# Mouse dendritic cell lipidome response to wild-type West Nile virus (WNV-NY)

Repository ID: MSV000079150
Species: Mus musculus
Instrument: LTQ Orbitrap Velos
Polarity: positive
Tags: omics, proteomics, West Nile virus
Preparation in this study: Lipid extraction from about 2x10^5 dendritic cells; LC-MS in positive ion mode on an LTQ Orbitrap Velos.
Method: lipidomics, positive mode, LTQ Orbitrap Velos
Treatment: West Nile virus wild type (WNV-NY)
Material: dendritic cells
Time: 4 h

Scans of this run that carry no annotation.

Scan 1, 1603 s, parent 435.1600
#m/z (Th)	Int.
215.1666	0.06
216.1103	0.11
217.2068	0.03
223.0191	0.08
223.9786	0.09
225.0974	0.03
226.9937	0.02
229.0450	0.02
244.9792	0.15
245.9756	0.08
246.9852	0.04
279.0642	0.13
280.0920	0.33
281.0774	0.14
321.0280	0.21
322.0076	0.32
323.0234	0.16
377.0790	0.26
378.0755	1.00
379.0887	0.54

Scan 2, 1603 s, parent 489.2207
#m/z (Th)	Int.
117.0111	0.05
147.0220	0.09
165.0325	0.04
241.0694	0.01
245.7190	0.01
263.2381	0.02
321.0315	0.26
347.0864	0.02
349.1922	0.01
377.0951	0.56
433.1583	0.46
483.4472	0.01
489.2211	1.00

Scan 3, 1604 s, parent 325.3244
#m/z (Th)	Int.
95.0863	0.46
97.1023	0.50
109.1018	0.48
123.1179	0.86
132.8289	0.47
136.9585	0.41
179.1427	0.41
211.0896	0.45
235.2056	0.54
253.2176	1.00
253.7636	0.48
290.2162	0.59
307.2684	0.57
308.1825	0.49
308.9351	0.42

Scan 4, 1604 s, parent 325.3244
#m/z (Th)	Int.
137.1834	0.02
153.1633	0.02
165.1315	0.03
175.1875	0.03
186.1048	0.02
201.1637	0.04
205.2189	0.02
214.9536	0.03
227.2289	0.04
233.2043	0.02
235.2876	0.16
239.1846	0.04
251.2671	0.04
253.1812	0.77
263.0537	0.03
279.2538	0.07
280.3148	0.08
288.2534	0.03
291.1790	0.02
294.3226	0.03
307.3418	1.00
308.2915	0.14

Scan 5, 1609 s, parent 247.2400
#m/z (Th)	Int.
121.0974	0.15
122.0722	0.27
123.1119	0.19
133.1273	0.15
134.0984	0.26
135.1204	0.23
136.1392	0.14
137.1598	0.13
147.1446	0.38
148.1131	0.55
149.1481	0.37
150.1356	0.31
162.0587	1.00
163.1723	0.40
164.2054	0.51
175.1468	0.40
176.1348	0.91
177.1862	0.30
190.1340	0.61
191.2023	0.36
204.1618	0.41
205.2488	0.25

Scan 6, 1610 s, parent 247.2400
#m/z (Th)	Int.
121.1258	0.18
122.1056	0.23
133.0949	0.16
134.1051	0.31
136.0414	0.17
147.0634	0.27
148.1410	0.44
149.1376	0.27
150.1443	0.30
151.0658	0.19
161.0835	0.26
162.0918	0.66
163.1493	0.43
164.1563	0.35
175.1734	0.21
176.0891	1.00
177.1771	0.30
189.0839	0.19
190.1517	0.64
191.2121	0.28
204.2449	0.42
218.1499	0.16

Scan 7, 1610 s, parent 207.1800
#m/z (Th)	Int.
93.0710	0.01
95.0867	0.06
97.0660	0.01
99.0817	0.01
107.0868	0.02
109.1024	0.05
111.0818	0.01
119.0870	0.01
121.1025	0.02
123.0819	0.01
123.1183	0.03
125.0974	0.01
133.1027	0.03
135.1182	0.01
137.0975	0.01
147.1185	0.02
149.1340	0.01
151.1132	0.01
161.1343	0.01
163.1501	0.01
189.1658	0.13
207.1767	1.00

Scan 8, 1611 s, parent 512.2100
#m/z (Th)	Int.
455.1401	0.31
456.1442	1.00
512.2067	0.89

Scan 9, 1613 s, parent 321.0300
#m/z (Th)	Int.
141.1351	0.04
143.0650	0.03
147.0079	1.00
159.1145	0.07
161.1670	0.03
165.0427	0.11
174.9676	0.16
205.1234	0.02
223.0418	0.76
227.0272	0.03
237.1238	0.03
239.0950	0.12
241.0845	0.54
254.9428	0.14
257.0923	0.02
261.2753	0.03
290.9893	0.02
293.1654	0.03
303.3009	0.11
312.1028	0.03

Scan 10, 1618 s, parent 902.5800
#m/z (Th)	Int.
311.3332	0.08
550.1740	0.09
584.3875	0.09
592.5028	0.23
603.4976	1.00
605.6898	0.20
622.4185	0.09
623.2565	0.18
651.1731	0.24
696.3351	0.09
697.1528	0.17
702.4679	0.07
718.8967	0.12
723.4288	0.12
741.5278	0.09
759.4504	0.10
763.3726	0.12
847.0129	0.69
848.5945	0.10
884.5317	0.20
885.6469	0.28
900.3885	0.09

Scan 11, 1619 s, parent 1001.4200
#m/z (Th)	Int.
455.1428	0.12
456.1584	0.13
457.1942	0.07
511.2038	0.64
512.2241	1.00
513.2491	0.72
722.3580	0.03
945.3669	0.03

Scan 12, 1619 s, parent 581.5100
#m/z (Th)	Int.
119.0868	0.02
147.1186	0.09
189.1655	0.02
201.0692	0.02
223.0556	0.03
229.0647	0.04
239.0499	0.08
279.1170	0.03
295.1137	0.04
297.1287	0.03
337.0273	0.39
393.0910	0.60
469.1230	0.23
525.1860	1.00

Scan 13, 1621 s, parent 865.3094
#m/z (Th)	Int.
321.1234	0.04
377.0262	0.40
377.7712	0.04
416.4442	0.05
433.1898	1.00
585.3488	0.03
809.5990	0.02
847.6143	0.05
848.6119	0.06

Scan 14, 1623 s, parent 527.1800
#m/z (Th)	Int.
283.2540	0.02
327.2763	0.02
387.1428	0.03
454.3324	0.03
469.0610	0.03
470.1036	0.19
471.0871	1.00
508.6864	0.08
509.3816	0.22
510.4158	0.11

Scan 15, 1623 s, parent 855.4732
#m/z (Th)	Int.
107.0503	0.20
163.1134	0.41
219.1764	0.17
273.0915	0.91
402.1096	0.13
452.0894	0.04
508.1528	1.00
614.1960	0.42

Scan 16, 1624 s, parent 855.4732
#m/z (Th)	Int.
614.1957	0.13
670.2281	0.75
724.9546	0.05
726.2675	1.00
727.0171	0.04

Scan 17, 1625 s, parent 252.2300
#m/z (Th)	Int.
121.1096	0.04
126.1055	0.04
142.1312	0.10
149.0762	0.09
153.0582	0.06
154.1993	0.06
161.1868	0.03
163.0634	0.08
165.1562	0.06
177.1758	0.07
180.1840	0.09
191.1782	0.13
193.1263	0.05
196.0070	0.10
207.1960	0.03
217.1830	0.31
224.2566	0.05
233.2715	0.16
234.2564	0.58
235.2683	1.00
243.1778	0.22
252.2332	0.68

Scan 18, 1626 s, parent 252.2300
#m/z (Th)	Int.
95.0389	0.03
109.1029	0.11
123.1397	0.09
128.0550	0.04
142.1410	0.04
152.0644	0.03
154.1668	0.03
175.1550	0.09
182.2322	0.15
191.2046	0.04
193.9828	0.05
195.1559	0.10
196.1869	0.13
209.8470	0.13
216.1112	0.04
217.2520	0.80
223.2456	0.08
224.1767	0.05
233.2892	0.20
234.2635	0.72
235.1286	1.00
243.1720	0.82

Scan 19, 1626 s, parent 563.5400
#m/z (Th)	Int.
121.9848	0.03
126.1498	0.02
137.1342	0.03
182.1181	0.02
239.0510	0.09
276.0343	0.03
277.0231	0.13
283.9355	0.03
333.0863	1.00
334.0909	0.10
351.0994	0.05
395.1036	0.03
411.1576	0.03
419.9163	0.02
451.0305	0.06
507.0963	0.50
508.1025	0.08
508.1884	0.03

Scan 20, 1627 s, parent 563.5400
#m/z (Th)	Int.
264.7216	0.04
282.2610	0.13
321.1760	0.03
331.1208	0.04
331.9320	0.03
333.1195	0.36
334.1469	0.08
336.2964	0.03
357.2287	0.04
419.6788	0.03
451.1351	0.03
491.5436	0.05
506.1778	0.07
507.1459	1.00
508.1219	0.27
509.7021	0.03
527.4365	0.16
528.4396	0.04
531.5004	0.04
545.4366	0.26
546.6023	0.08
554.5204	0.06

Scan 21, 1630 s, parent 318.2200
#m/z (Th)	Int.
135.1789	0.03
137.1315	0.06
139.0916	0.04
151.0295	0.05
163.0083	0.05
196.0199	0.05
199.1815	0.04
205.2318	0.05
217.2631	0.12
222.1825	0.07
236.2810	0.05
262.1639	0.19
272.2628	0.09
276.2211	0.07
282.0846	0.05
283.2795	0.25
290.3123	0.05
300.2180	0.46
301.1995	1.00
309.7511	0.10
315.7679	0.05
316.3826	0.05

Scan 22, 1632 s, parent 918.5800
#m/z (Th)	Int.
263.2690	0.02
311.3668	0.05
502.5366	0.02
532.4514	0.02
581.5302	0.02
582.5269	0.04
583.5251	0.03
591.4030	0.02
596.3484	0.02
600.7772	0.03
628.4404	0.03
637.3958	0.26
638.3966	1.00
639.4408	0.92
640.3336	0.05
712.4863	0.04
787.6180	0.02
896.7174	0.05
900.5012	0.08
901.6755	0.06

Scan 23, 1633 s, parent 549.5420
#m/z (Th)	Int.
104.1082	0.43
105.0347	0.07
117.0111	0.20
137.1368	0.05
138.1829	0.05
142.1396	0.05
149.0611	0.79
150.0641	0.24
184.0753	1.00
185.0788	0.16
190.1099	0.06
195.0154	0.06
195.8852	0.06
216.8071	0.06
223.1415	0.05
238.7825	0.06
264.8598	0.06
269.7071	0.07
361.2907	0.07

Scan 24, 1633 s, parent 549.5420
#m/z (Th)	Int.
149.0253	0.20
150.1140	0.06
184.0496	0.21
255.2093	0.06
307.2332	0.06
313.2934	0.13
365.1101	0.05
405.4637	0.07
431.4563	0.05
434.2787	0.09
457.7246	0.04
459.5372	0.07
475.4638	0.08
476.6823	0.08
477.4740	0.15
489.4884	0.17
493.3219	0.06
513.4938	0.12
517.3693	0.07
531.4091	1.00
532.5751	0.26
540.9313	0.07

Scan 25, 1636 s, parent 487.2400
#m/z (Th)	Int.
217.0573	0.06
235.0944	0.59
281.0096	1.00
431.2166	0.20

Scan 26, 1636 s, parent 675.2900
#m/z (Th)	Int.
200.9911	0.06
333.0863	0.15
388.1555	0.02
389.1501	0.20
506.1045	0.02
507.0973	0.20
562.1656	0.08
563.1605	1.00
618.2302	0.04
619.2245	0.78
675.2867	0.18

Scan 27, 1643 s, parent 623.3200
#m/z (Th)	Int.
147.1183	0.07
148.1216	0.04
189.1655	0.02
190.1688	0.02
223.0556	0.01
239.0490	0.02
244.9999	0.06
246.0036	0.01
279.1176	0.01
295.1122	0.02
296.1154	0.02
321.0313	0.02
322.0362	0.01
377.0954	0.04
378.0986	0.04
379.1008	0.02
433.1585	0.20
434.1615	0.37
435.1643	0.16
454.1303	0.01
510.1942	0.01
623.3236	1.00

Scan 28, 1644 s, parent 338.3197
#m/z (Th)	Int.
95.0866	0.41
96.0898	0.23
97.1024	0.49
109.1026	0.46
135.1186	0.26
160.0080	0.29
164.0208	0.34
172.0079	0.75
172.1173	0.90
176.0033	0.34
186.0240	0.76
190.0184	0.33
200.0391	0.31
204.0898	0.60
214.0540	0.26
226.0556	0.35
228.0522	0.37
236.0617	1.00
240.0720	0.32
264.2419	0.24
320.3014	0.31
333.9929	0.23

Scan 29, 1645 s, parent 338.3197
#m/z (Th)	Int.
172.1156	0.12
184.1731	0.09
212.0347	0.10
226.1249	0.25
227.1377	0.09
236.0979	0.32
240.1115	0.16
242.0081	0.09
254.2533	0.09
268.2510	0.06
278.2675	0.09
281.1974	0.11
282.1193	0.21
292.3259	0.11
296.1804	0.07
302.2797	0.13
303.3176	0.15
306.0850	0.45
308.3161	0.07
310.3214	0.09
320.2219	1.00
321.2898	0.60

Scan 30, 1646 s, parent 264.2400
#m/z (Th)	Int.
95.0532	0.07
96.1238	0.04
109.0897	0.14
110.0822	0.06
121.0089	0.05
123.1619	0.08
124.1351	0.05
135.0577	0.07
136.0786	0.04
137.1521	0.06
138.0979	0.04
149.0932	0.09
150.0959	0.09
151.0724	0.06
152.0792	0.05
163.1128	0.09
164.1216	0.08
165.1430	0.07
176.1994	0.08
190.1955	0.05
245.1961	0.32
246.2165	1.00

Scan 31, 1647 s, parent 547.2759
#m/z (Th)	Int.
280.3116	0.08
292.3588	0.30
309.3025	0.07
323.8005	0.10
339.3754	0.14
419.2871	0.08
432.4075	0.06
433.1835	0.11
445.2846	0.08
459.2883	0.11
473.3422	0.12
475.4109	0.30
487.4756	0.10
488.3181	0.21
489.3870	0.49
491.2891	0.31
503.4731	0.13
511.5432	0.12
529.5037	1.00
530.4471	0.46
535.1907	0.08
535.8629	0.08

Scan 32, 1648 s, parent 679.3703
#m/z (Th)	Int.
292.3305	0.13
339.3024	0.17
409.3972	0.15
475.1459	0.11
479.5023	0.18
485.2722	0.16
491.3888	0.16
547.5753	0.11
550.9659	0.17
556.3677	0.15
559.4431	0.19
577.7900	0.12
594.3901	0.11
617.5349	0.12
619.5358	0.13
621.4456	0.20
623.3846	0.37
635.5445	0.16
647.4278	0.16
661.6030	0.62
662.5539	1.00
670.3998	0.38

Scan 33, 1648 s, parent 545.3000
#m/z (Th)	Int.
117.8340	0.06
207.1049	0.06
231.0397	0.07
235.1109	0.21
243.9067	0.07
266.1539	0.06
270.7930	0.06
281.0732	0.29
376.2711	0.06
405.4941	0.06
487.2422	1.00
489.2205	0.37
508.6885	0.06

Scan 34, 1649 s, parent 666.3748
#m/z (Th)	Int.
147.1183	0.05
159.0821	0.03
193.0432	0.02
213.1661	0.02
215.1451	0.09
223.0541	0.19
241.0648	0.02
243.1771	0.02
244.9996	0.04
271.2085	0.13
279.1171	0.25
295.1132	0.02
297.1274	0.03
321.0322	0.02
335.1802	0.08
377.0952	0.05
397.0630	0.04
433.1583	0.31
453.1274	0.24
509.1902	0.55
565.2537	0.07
621.3162	1.00

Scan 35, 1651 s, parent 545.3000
#m/z (Th)	Int.
473.5663	0.03
487.2713	1.00
489.2571	0.13
527.3475	0.08
528.2604	0.03

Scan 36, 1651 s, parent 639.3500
#m/z (Th)	Int.
331.1339	0.03
337.0263	0.02
387.1983	0.02
393.0904	0.04
394.0935	0.08
395.0950	0.07
433.1581	0.04
526.1883	0.12
527.1910	0.26
582.2515	0.23
583.2544	1.00

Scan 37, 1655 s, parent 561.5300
#m/z (Th)	Int.
155.1211	0.05
246.3022	0.05
281.3035	0.89
282.2101	0.55
318.2170	0.07
331.2704	0.13
333.2745	0.12
377.2664	0.07
397.3428	0.05
418.4196	0.05
431.4155	0.05
451.3529	0.10
503.3712	0.06
505.1697	0.61
506.1375	0.08
525.4813	0.06
526.7505	0.11
529.6026	0.05
543.6597	0.11
544.6052	0.29
552.4430	0.06
561.5226	1.00

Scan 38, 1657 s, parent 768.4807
#m/z (Th)	Int.
280.2001	0.05
376.1197	0.07
431.2699	0.16
432.3088	0.26
433.3210	0.20
457.3674	0.06
467.4382	0.05
487.4510	0.37
488.3080	1.00
489.3769	0.99
495.5379	0.15
509.5620	0.06
523.5845	0.16
627.7112	0.74
628.4797	0.05
639.2728	0.06
655.3463	0.05
687.6051	0.07
714.1426	0.07
723.6824	0.08
750.4480	0.16
751.5050	0.14

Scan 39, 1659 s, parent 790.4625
#m/z (Th)	Int.
302.1861	0.58
343.1705	0.05
455.1895	0.09
471.1280	0.07
511.1923	1.00
512.9814	0.02
519.4205	0.04
571.4963	0.03
572.3865	0.04
573.3588	0.02
605.6208	0.08
649.6394	0.04
680.4567	0.02
734.4688	0.02
745.6001	0.02
772.4946	0.08
773.4998	0.06

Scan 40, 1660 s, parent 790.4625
#m/z (Th)	Int.
302.1990	0.57
343.2664	0.03
455.2108	0.10
471.2331	0.06
511.1848	1.00
511.8303	0.04
572.3702	0.03
605.5134	0.05
649.5121	0.05
734.3947	0.02
772.5032	0.07
773.4188	0.09

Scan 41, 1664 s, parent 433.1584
#m/z (Th)	Int.
215.1178	0.05
223.0231	0.06
245.0259	0.08
271.1741	0.03
279.0639	0.19
321.0275	0.21
335.1615	0.31
377.1167	1.00
415.3013	0.03
416.3199	0.03

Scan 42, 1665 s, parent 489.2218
#m/z (Th)	Int.
117.0113	0.34
137.0737	0.09
147.0220	0.28
165.0324	0.11
211.0554	0.04
214.1813	0.08
217.1014	0.04
218.1031	0.06
219.1187	0.07
232.1942	0.07
235.1110	0.10
236.1152	0.11
237.1153	0.09
241.0661	0.04
282.0758	0.05
283.0917	0.13
321.0320	0.57
347.0836	0.07
377.0955	1.00
403.1497	0.04
433.1587	0.89
489.2204	0.91

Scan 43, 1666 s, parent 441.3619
#m/z (Th)	Int.
297.2178	0.08
351.2707	0.10
369.2830	1.00
423.2935	0.50

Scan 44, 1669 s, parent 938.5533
#m/z (Th)	Int.
311.0216	0.51
437.5135	0.38
476.3671	0.33
561.6086	0.42
596.5261	0.37
616.3327	0.38
659.3586	1.00
660.2928	0.35
662.7837	0.50
711.5858	0.56
741.9031	0.45
812.8723	0.45
845.3920	0.41
849.6844	0.64
853.6912	0.61
856.7679	0.42
866.4655	0.37
882.9055	0.37
885.9045	0.46
911.6581	0.64
920.3698	0.99
922.2976	0.51

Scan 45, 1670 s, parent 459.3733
#m/z (Th)	Int.
123.0582	0.72
123.8462	0.07
135.1192	0.11
161.0984	0.11
163.1129	0.18
180.1401	0.53
188.1046	0.09
189.1060	0.64
196.7849	0.07
197.1670	0.65
225.0697	0.53
253.0782	1.00
284.8306	0.08
291.9298	0.09
317.7775	0.09
337.1964	0.20
353.1181	0.09
359.2997	0.09
371.1912	0.08
441.3466	0.09
442.3828	0.16
454.9887	0.07

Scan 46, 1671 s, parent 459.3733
#m/z (Th)	Int.
177.0813	0.06
197.1620	0.12
225.1053	0.07
253.1566	0.18
281.3130	0.06
293.3020	0.05
311.2429	0.05
319.1078	0.12
325.3219	0.07
337.2669	0.10
359.4370	0.08
371.3089	0.05
387.2950	0.13
399.2910	0.08
403.2950	0.26
405.2551	0.07
413.4267	0.12
423.4492	0.16
424.3899	0.17
441.3576	1.00
442.2985	0.39
450.5100	0.09

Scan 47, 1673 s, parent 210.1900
#m/z (Th)	Int.
93.0709	0.02
95.0866	0.14
97.0661	0.02
100.0768	0.03
105.0710	0.02
107.0867	0.02
109.1024	0.11
111.0816	0.03
114.0926	0.08
119.0869	0.04
121.1025	0.02
128.1084	0.06
133.1027	0.05
135.1182	0.03
140.1085	0.02
147.1184	0.04
149.1342	0.03
151.1498	0.09
154.1241	0.01
175.1500	0.41
193.1607	0.49
210.1875	1.00

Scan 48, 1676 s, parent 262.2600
#m/z (Th)	Int.
81.1113	0.04
95.0811	0.11
105.1296	0.03
109.1358	0.13
111.1014	0.03
113.0518	0.03
121.1298	0.04
123.1058	0.11
135.0555	0.13
137.1099	0.11
149.1489	0.08
151.1599	0.04
163.1866	0.11
165.1437	0.07
175.2007	0.06
179.1696	0.06
189.2328	0.09
203.2411	0.06
207.1490	0.06
219.2430	0.04
221.2187	0.03
245.1890	1.00

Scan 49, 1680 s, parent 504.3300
#m/z (Th)	Int.
108.0455	0.22
121.0293	0.05
132.1663	0.05
133.0857	0.04
146.8775	0.04
149.0612	1.00
246.9104	0.04
375.1759	0.33
402.7223	0.06
431.2391	0.34
487.2990	0.23
488.7144	0.05

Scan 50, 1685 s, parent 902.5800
#m/z (Th)	Int.
524.3037	0.09
577.7300	0.14
583.9120	0.09
592.4102	0.35
603.5262	1.00
604.8257	0.08
605.7020	0.08
622.2104	0.32
623.3830	0.22
730.6167	0.08
764.1968	0.08
772.8901	0.09
813.4626	0.10
824.7003	0.10
843.4956	0.09
846.5624	0.31
866.6592	0.11
870.7134	0.09
872.3676	0.07
884.3777	0.14
885.2218	0.13
885.8920	0.45

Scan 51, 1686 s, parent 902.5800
#m/z (Th)	Int.
311.2372	0.20
337.2542	0.08
592.5148	0.18
602.9764	0.15
603.5964	1.00
604.4421	0.16
621.4133	0.07
622.3599	0.26
623.3808	0.36
631.6238	0.08
644.0287	0.09
644.9287	0.07
686.8397	0.08
690.1660	0.06
796.5741	0.06
844.5201	0.07
846.6895	0.11
850.3242	0.09
855.6017	0.07
877.1296	0.06
884.5164	0.09
885.7880	0.51

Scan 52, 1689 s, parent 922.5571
#m/z (Th)	Int.
206.0203	0.07
266.0518	0.07
286.2474	0.45
479.4602	0.07
480.9684	0.10
506.4052	0.08
518.4858	0.09
525.7064	0.13
623.7133	0.13
642.5321	0.07
643.4645	1.00
671.3906	0.07
681.4402	0.07
711.6422	0.21
756.4628	0.06
782.8741	0.17
845.6285	0.06
874.5112	0.07
887.5020	0.07
889.3041	0.15
904.5308	0.49
905.5642	0.21

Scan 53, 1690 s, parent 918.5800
#m/z (Th)	Int.
280.2970	0.02
281.2298	0.03
582.2543	0.03
583.3417	0.02
599.7639	0.02
637.3486	0.23
638.3213	1.00
639.3303	0.96
640.5233	0.02
900.2993	0.03
901.5272	0.03

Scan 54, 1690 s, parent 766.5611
#m/z (Th)	Int.
319.1127	0.08
375.1759	1.00
431.2387	0.44
487.3018	0.06

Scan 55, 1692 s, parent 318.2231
#m/z (Th)	Int.
157.1919	0.03
163.1368	0.12
177.2118	0.03
191.1982	0.03
191.9259	0.03
194.1298	0.06
199.1990	0.03
203.1805	0.06
209.1907	0.03
210.1880	0.07
217.2104	0.06
220.0897	0.03
224.1871	0.03
259.2467	0.03
260.2415	0.03
262.2442	0.06
276.2172	0.05
282.3442	0.03
283.2562	0.24
290.2906	0.06
300.3743	0.34
301.2573	1.00

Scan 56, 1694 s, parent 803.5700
#m/z (Th)	Int.
90.9182	0.03
121.0304	0.03
219.1764	0.31
220.1795	0.23
221.1855	0.04
262.1893	0.03
314.1689	0.03
403.9126	0.03
525.2499	0.20
543.2595	1.00
561.2712	0.43
579.2792	0.04
661.3097	0.08
750.2569	0.04

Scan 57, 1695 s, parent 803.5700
#m/z (Th)	Int.
203.1247	0.07
204.1820	0.05
219.1306	1.00
220.1182	0.80
221.0876	0.22
523.4054	0.05
524.4238	0.11
525.3054	0.84
543.2239	0.03
561.0703	0.05
661.4979	0.07
664.1058	0.12
673.3765	0.04
729.5841	0.08
730.5750	0.15
743.5746	0.05
750.5339	0.03
768.4590	0.05
771.5922	0.03
784.6541	0.04
785.6936	0.24
786.5970	0.42

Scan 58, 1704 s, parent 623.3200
#m/z (Th)	Int.
147.1185	0.24
148.1218	0.15
161.1346	0.03
189.1661	0.05
190.1692	0.04
223.0542	0.03
239.0501	0.05
245.0003	0.23
246.0037	0.07
247.0049	0.04
295.1129	0.04
296.1169	0.04
321.0320	0.07
322.0357	0.05
377.0959	0.10
378.0991	0.14
379.1015	0.05
433.1591	0.43
434.1622	0.76
435.1648	0.36
566.2576	0.03
623.3240	1.00

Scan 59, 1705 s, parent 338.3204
#m/z (Th)	Int.
109.1022	0.40
152.0202	0.31
163.0175	0.51
164.0197	0.44
172.0082	1.00
176.0203	0.36
186.0241	0.67
190.0203	0.37
200.0354	0.26
212.0404	0.45
226.0558	0.77
228.0503	0.49
240.0662	0.30
318.2134	0.33
320.2624	0.28
320.3008	0.28
321.2815	0.44

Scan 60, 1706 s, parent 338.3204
#m/z (Th)	Int.
123.0407	0.10
179.2130	0.10
200.0988	0.15
212.1423	0.13
225.2554	0.08
226.2043	0.19
227.1176	0.21
240.0799	0.12
240.9831	0.10
242.0460	0.08
251.1447	0.09
267.2090	0.54
268.1781	0.15
274.1398	0.09
292.3092	0.07
293.1503	0.08
302.2939	0.15
303.2211	0.35
306.3185	0.11
320.2258	1.00
321.3405	0.78
330.2310	0.07

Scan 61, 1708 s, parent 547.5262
#m/z (Th)	Int.
195.1292	0.03
221.2389	0.03
245.2613	0.08
263.2678	0.21
266.1405	0.03
278.9816	0.07
280.2552	1.00
291.3502	0.05
355.1942	0.04
406.3418	0.04
413.3844	0.02
433.4283	0.04
439.2653	0.02
475.3191	0.07
483.3572	0.05
486.4351	0.05
503.5618	0.03
511.5360	0.03
515.3939	0.05
529.5980	0.20
530.5477	0.19

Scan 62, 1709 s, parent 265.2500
#m/z (Th)	Int.
95.1083	0.08
110.1515	0.07
111.1132	0.04
123.0796	0.06
124.1038	0.06
135.1074	0.04
136.1520	0.05
137.0272	0.09
138.1352	0.07
150.0743	0.08
151.1238	0.06
152.0381	0.06
153.1644	0.04
164.2118	0.09
165.1030	0.10
166.1979	0.06
167.1236	0.06
177.1204	0.04
209.0143	0.04
245.1791	0.14
246.2214	0.30
247.1949	1.00

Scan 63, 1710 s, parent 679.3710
#m/z (Th)	Int.
193.9889	0.21
291.2275	0.29
352.2383	0.36
365.7974	0.15
382.2223	0.18
393.2838	0.23
397.2341	0.18
400.2648	0.40
441.3691	0.31
461.8216	0.16
475.3430	0.15
494.1459	0.27
537.3627	0.25
550.0594	0.18
598.5808	0.25
618.7881	0.16
619.4094	0.21
623.3849	0.22
637.2924	0.16
647.1230	0.17
661.1464	0.45
662.4957	1.00
